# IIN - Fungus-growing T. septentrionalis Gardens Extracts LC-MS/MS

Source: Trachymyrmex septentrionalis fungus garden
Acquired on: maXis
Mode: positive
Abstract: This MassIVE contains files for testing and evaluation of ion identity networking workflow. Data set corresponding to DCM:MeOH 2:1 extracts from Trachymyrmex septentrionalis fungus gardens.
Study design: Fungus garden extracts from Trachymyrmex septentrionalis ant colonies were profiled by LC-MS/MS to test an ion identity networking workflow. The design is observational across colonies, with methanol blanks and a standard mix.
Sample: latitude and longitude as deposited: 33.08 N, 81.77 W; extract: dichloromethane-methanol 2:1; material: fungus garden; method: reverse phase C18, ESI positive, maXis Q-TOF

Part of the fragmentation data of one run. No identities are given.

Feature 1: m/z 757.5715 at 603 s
• 184.073; 210
• 431.250; 123
• 432.217; 63
• 432.240; 74
• 515.347; 60
• 515.382; 60
• 516.385; 60
• 543.384; 59
• 544.378; 135
• 561.384; 64
• 645.407; 145
• 645.446; 144
• 646.444; 71
• 757.570; 1000

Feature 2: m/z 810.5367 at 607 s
• 120.955; 126
• 137.122; 83
• 138.056; 150
• 156.059; 82
• 184.072; 94
• 236.008; 788
• 236.027; 1000
• 237.015; 126
• 237.052; 95
• 575.481; 158
• 575.542; 78
• 597.477; 90
• 598.490; 76
• 695.432; 97

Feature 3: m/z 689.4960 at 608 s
• 121.132; 135
• 203.066; 124
• 291.104; 146
• 353.142; 182
• 362.349; 125
• 425.056; 127
• 506.093; 188
• 516.347; 158
• 577.364; 392
• 578.380; 251
• 579.375; 278
• 686.481; 156
• 686.807; 191
• 689.494; 1000

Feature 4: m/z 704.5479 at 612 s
• 190.123; 546
• 245.116; 199
• 286.145; 958
• 287.145; 113
• 304.154; 747
• 305.162; 151
• 322.163; 1000
• 350.162; 447
• 434.286; 681
• 435.293; 201
• 462.284; 302
• 546.408; 131
• 591.382; 115
• 592.418; 153

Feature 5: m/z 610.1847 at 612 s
• 167.061; 350
• 221.087; 621
• 239.096; 306
• 266.999; 395
• 282.053; 302
• 283.050; 205
• 285.010; 448
• 286.012; 228
• 299.060; 656
• 300.064; 298
• 355.072; 1000
• 356.073; 767
• 357.072; 197
• 401.981; 205

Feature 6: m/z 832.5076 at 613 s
• 125.094; 89
• 125.130; 97
• 156.994; 99
• 236.029; 358
• 258.011; 140
• 415.225; 201
• 439.227; 228
• 506.362; 96
• 552.284; 100
• 575.504; 119
• 576.273; 99
• 624.508; 99
• 829.626; 113
• 832.509; 1000

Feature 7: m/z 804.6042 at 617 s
• 175.154; 94
• 204.076; 92
• 361.201; 109
• 520.333; 132
• 521.296; 124
• 536.371; 98
• 562.357; 105
• 580.206; 119
• 583.392; 115
• 745.467; 125
• 802.224; 198
• 802.523; 105
• 802.883; 191
• 804.601; 1000

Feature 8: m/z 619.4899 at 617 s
• 289.947; 80
• 331.958; 95
• 353.955; 81
• 393.970; 246
• 413.984; 103
• 415.970; 146
• 455.991; 235
• 475.999; 211
• 477.990; 352
• 507.356; 72
• 540.010; 1000
• 558.024; 263
• 617.475; 216
• 619.491; 232

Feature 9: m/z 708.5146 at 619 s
• 439.208; 170
• 440.211; 56
• 495.265; 757
• 496.274; 129
• 497.274; 67
• 551.326; 916
• 552.328; 419
• 553.329; 73
• 607.281; 56
• 607.386; 1000
• 608.390; 241
• 663.453; 475
• 664.453; 250
• 665.451; 69

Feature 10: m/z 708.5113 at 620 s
• 383.143; 44
• 439.204; 98
• 440.202; 48
• 495.264; 783
• 496.269; 226
• 551.329; 1000
• 552.330; 306
• 553.331; 54
• 607.388; 849
• 608.391; 391
• 609.397; 61
• 663.453; 489
• 664.452; 255
• 665.454; 59

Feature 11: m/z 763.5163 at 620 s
• 95.085; 107
• 101.070; 1000
• 102.073; 182
• 160.058; 96
• 164.006; 234
• 184.072; 208
• 405.322; 89
• 551.319; 120
• 552.189; 96
• 600.531; 114
• 621.484; 137
• 622.485; 148
• 719.461; 131
• 720.472; 93

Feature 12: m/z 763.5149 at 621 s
• 98.067; 71
• 98.096; 46
• 100.075; 54
• 101.070; 1000
• 102.071; 45
• 226.002; 50
• 245.223; 50
• 551.337; 61
• 599.520; 183
• 600.512; 68
• 608.256; 64
• 663.501; 45
• 664.316; 143
• 761.600; 52

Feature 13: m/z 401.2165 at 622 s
• 115.966; 155
• 246.092; 124
• 274.092; 131
• 278.083; 124
• 317.132; 129
• 324.652; 178
• 345.168; 137
• 349.988; 112
• 352.676; 1000
• 353.174; 217
• 353.677; 385
• 354.179; 210
• 354.681; 292
• 355.669; 165

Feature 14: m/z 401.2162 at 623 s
• 118.954; 113
• 128.963; 130
• 147.118; 89
• 191.149; 117
• 227.936; 91
• 246.099; 207
• 325.652; 240
• 337.150; 100
• 352.676; 1000
• 353.177; 568
• 353.679; 472
• 354.178; 164
• 396.153; 100
• 401.214; 131

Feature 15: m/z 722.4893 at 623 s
• 439.207; 33
• 495.268; 155
• 496.272; 48
• 551.331; 154
• 552.331; 64
• 607.391; 78
• 608.393; 42
• 663.451; 63
• 685.437; 1000
• 686.439; 63

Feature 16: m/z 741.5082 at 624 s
• 117.956; 84
• 226.961; 90
• 297.274; 112
• 306.282; 87
• 333.171; 98
• 333.206; 108
• 599.500; 264
• 600.513; 234
• 601.510; 80
• 639.500; 96
• 651.264; 85
• 685.434; 201
• 686.470; 149
• 741.504; 1000

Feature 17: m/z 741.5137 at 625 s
• 101.070; 116
• 133.100; 102
• 149.127; 115
• 263.232; 86
• 306.294; 113
• 397.327; 89
• 599.500; 240
• 600.514; 253
• 601.511; 89
• 668.820; 93
• 673.411; 89
• 685.434; 126
• 739.508; 97
• 741.507; 1000

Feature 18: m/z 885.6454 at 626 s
• 184.889; 130
• 225.193; 125
• 293.144; 125
• 294.937; 125
• 365.004; 121
• 486.256; 125
• 574.513; 140
• 644.451; 129
• 669.064; 151
• 718.427; 157
• 763.367; 117
• 826.771; 144
• 882.065; 129
• 885.648; 1000

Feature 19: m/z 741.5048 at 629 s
• 173.162; 28
• 205.066; 31
• 242.136; 38
• 243.149; 31
• 245.231; 29
• 255.135; 24
• 461.983; 24
• 463.273; 43
• 500.999; 25
• 599.496; 66
• 600.438; 23
• 601.497; 27
• 716.487; 28
• 741.505; 1000

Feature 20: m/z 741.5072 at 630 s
• 95.086; 24
• 133.100; 24
• 189.163; 36
• 242.127; 33
• 391.282; 36
• 463.309; 26
• 485.403; 30
• 575.495; 29
• 599.501; 113
• 600.510; 40
• 667.451; 26
• 686.147; 28
• 702.041; 25
• 741.508; 1000

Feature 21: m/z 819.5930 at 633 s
• 154.114; 156
• 158.960; 108
• 251.218; 123
• 335.226; 103
• 412.145; 117
• 463.213; 114
• 479.214; 123
• 490.277; 125
• 651.569; 135
• 707.471; 154
• 708.462; 117
• 816.612; 106
• 817.580; 554
• 819.592; 1000

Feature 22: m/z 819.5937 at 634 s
• 381.806; 106
• 496.354; 95
• 536.986; 106
• 559.516; 114
• 575.220; 103
• 615.495; 168
• 635.380; 100
• 648.382; 153
• 651.428; 89
• 707.456; 106
• 709.503; 95
• 817.564; 486
• 817.620; 89
• 819.588; 1000

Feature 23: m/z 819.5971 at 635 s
• 161.123; 71
• 323.221; 85
• 375.051; 75
• 414.838; 67
• 486.354; 72
• 581.278; 81
• 595.333; 94
• 605.535; 79
• 705.547; 113
• 707.492; 149
• 751.938; 72
• 756.043; 81
• 817.587; 329
• 819.588; 1000

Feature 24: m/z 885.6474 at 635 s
• 161.133; 192
• 294.939; 119
• 323.238; 109
• 337.098; 170
• 348.162; 119
• 545.073; 119
• 581.269; 105
• 621.480; 111
• 738.401; 105
• 773.536; 146
• 774.517; 156
• 774.566; 143
• 881.571; 127
• 885.659; 1000

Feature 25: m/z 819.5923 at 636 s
• 163.147; 104
• 281.151; 84
• 338.164; 106
• 423.117; 85
• 497.353; 80
• 602.451; 111
• 633.401; 78
• 697.024; 123
• 707.465; 117
• 708.485; 134
• 711.032; 92
• 817.583; 321
• 817.922; 80
• 819.594; 1000

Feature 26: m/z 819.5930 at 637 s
• 162.915; 120
• 203.023; 92
• 217.080; 88
• 221.087; 135
• 507.260; 84
• 594.420; 122
• 605.553; 140
• 632.430; 121
• 639.437; 118
• 681.267; 74
• 687.468; 104
• 707.473; 120
• 817.561; 101
• 819.592; 1000

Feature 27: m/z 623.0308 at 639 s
• 287.943; 114
• 391.976; 117
• 393.974; 123
• 413.974; 191
• 415.965; 121
• 455.985; 121
• 475.990; 260
• 477.985; 341
• 479.001; 93
• 540.002; 809
• 541.020; 92
• 558.019; 148
• 620.359; 113
• 623.028; 1000

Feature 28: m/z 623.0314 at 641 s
• 274.929; 97
• 290.009; 130
• 291.940; 108
• 373.963; 117
• 393.962; 221
• 413.980; 316
• 415.974; 169
• 455.987; 269
• 475.997; 258
• 477.991; 289
• 540.007; 817
• 541.003; 108
• 558.017; 273
• 623.032; 1000

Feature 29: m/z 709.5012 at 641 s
• 245.231; 121
• 337.264; 121
• 439.221; 100
• 495.261; 389
• 551.324; 601
• 552.335; 167
• 607.386; 259
• 615.282; 104
• 638.374; 109
• 641.520; 1000
• 642.519; 456
• 643.301; 102
• 687.823; 121
• 706.480; 162

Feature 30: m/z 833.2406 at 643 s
• 221.078; 205
• 236.030; 301
• 239.091; 169
• 299.070; 202
• 355.072; 1000
• 356.067; 239
• 369.146; 160
• 400.984; 145
• 499.297; 132
• 503.110; 268
• 556.988; 143
• 763.091; 148
• 830.608; 164
• 831.606; 311
